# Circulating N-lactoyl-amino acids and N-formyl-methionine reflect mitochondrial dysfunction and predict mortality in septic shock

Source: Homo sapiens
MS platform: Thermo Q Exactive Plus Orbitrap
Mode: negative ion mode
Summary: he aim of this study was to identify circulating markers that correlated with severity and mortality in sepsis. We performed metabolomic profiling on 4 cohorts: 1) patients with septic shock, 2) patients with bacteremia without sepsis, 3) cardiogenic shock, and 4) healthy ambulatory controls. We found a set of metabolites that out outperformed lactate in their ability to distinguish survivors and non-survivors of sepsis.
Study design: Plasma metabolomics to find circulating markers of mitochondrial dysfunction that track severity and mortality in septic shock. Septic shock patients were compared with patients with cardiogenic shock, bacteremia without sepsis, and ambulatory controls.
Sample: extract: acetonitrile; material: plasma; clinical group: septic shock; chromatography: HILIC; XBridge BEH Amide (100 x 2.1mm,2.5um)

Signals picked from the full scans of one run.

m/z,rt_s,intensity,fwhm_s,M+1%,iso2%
150.053,224,1.4e5,8,-,-
305.055,225,1.2e6,5,-,-
158.046,225,5.6e5,5,-,-
172.098,225,5.0e5,5,-,-
164.023,225,3.6e5,6,-,-
307.052,225,3.0e5,8,-,-
525.271,225,2.9e5,3,-,-
179.029,225,2.5e5,3,-,-
136.863,225,2.2e5,14,-,-
331.104,225,2.1e5,7,-,-
312.823,225,1.6e5,13,-,-
110.036,225,1.4e5,12,-,-
267.045,226,9.3e5,12,-,-
266.061,226,8.6e5,7,-,-
74.025,226,7.1e5,3,-,-
464.302,226,5.9e5,5,-,-
225.024,226,5.7e5,6,-,-
305.034,226,4.9e5,5,-,-
479.229,226,4.6e5,5,-,-
162.839,226,3.1e5,39,-,-
210.842,226,2.5e5,13,-,-
193.087,226,1.8e5,3,-,-
116.973,226,1.8e5,19,-,-
91.030,226,1.7e5,7,-,-
236.103,226,1.7e5,7,-,-
223.055,226,1.6e5,7,-,-
158.871,226,1.6e5,8,-,-
158.939,226,1.4e5,6,-,-
136.040,226,1.2e5,6,-,-
381.132,227,5.1e5,6,-,-
171.983,227,3.1e5,5,-,-
171.832,227,2.5e5,16,-,-
335.054,227,2.0e5,7,-,-
168.041,227,1.6e5,5,-,-
171.980,227,1.1e5,6,-,-
177.040,227,1.0e5,8,-,-
274.940,228,9.8e5,5,-,-
135.895,228,9.0e5,3,-,-
534.013,228,8.8e5,5,-,-
481.092,228,6.7e5,5,-,-
169.834,228,4.3e5,17,-,-
448.162,228,1.9e5,5,-,-
242.044,228,1.9e5,17,-,-
412.035,228,1.7e5,6,-,-
212.840,228,1.5e5,12,-,-
300.019,230,9.1e5,5,-,-
262.039,230,5.0e5,6,-,-
150.887,230,4.8e5,18,-,-
132.900,230,4.7e5,8,-,-
152.884,230,3.9e5,14,-,-
272.104,230,3.7e5,4,-,-
137.892,230,3.6e5,6,-,-
268.801,230,3.2e5,12,-,-
227.104,230,3.2e5,4,-,-
539.250,230,2.6e5,4,-,-
160.935,230,2.5e5,4,-,-
100.023,230,2.1e5,5,-,-
343.140,230,1.8e5,5,-,-
266.804,230,1.6e5,12,-,-
145.087,230,1.5e5,6,-,-
160.868,230,1.0e5,8,-,-
121.051,231,9.5e5,7,-,-
193.035,231,7.9e5,5,-,-
443.052,231,7.0e5,4,-,-
298.043,231,6.5e5,5,-,-
157.027,231,5.7e5,8,-,-
296.063,231,5.6e5,5,-,-
456.134,231,5.5e5,7,24,-
372.049,231,2.6e5,5,-,-
266.964,231,2.6e5,5,-,-
354.102,231,2.3e5,5,-,-
152.011,231,2.3e5,5,-,-
159.024,231,1.9e5,6,-,-
267.124,231,1.9e5,8,-,-
179.038,231,1.8e5,19,-,-
270.798,231,1.7e5,13,-,-
154.881,231,1.6e5,10,-,-
208.845,231,1.5e5,13,-,-
153.869,231,1.5e5,6,-,-
239.129,231,1.1e5,5,-,-
267.074,231,1.1e5,6,-,-
144.103,231,1.0e5,8,-,-
251.095,231,9.3e4,5,-,-
286.039,231,6.1e4,12,-,-
129.092,231,5.6e4,16,-,-
127.040,231,5.4e4,16,-,-
96.970,232,9.0e5,19,-,-
197.808,232,4.0e5,13,-,-
379.044,232,3.7e5,6,-,-
172.019,232,2.6e5,9,-,-
511.292,232,2.3e5,5,-,-
537.234,232,2.2e5,5,-,-
394.032,232,2.0e5,5,-,-
304.951,232,1.9e5,5,-,-
199.805,232,1.9e5,17,-,-
147.047,232,1.6e5,9,-,-
322.007,232,9.2e4,5,-,-
174.964,232,6.8e4,7,-,-
176.028,232,6.1e4,11,-,-
373.114,233,4.7e5,6,-,-
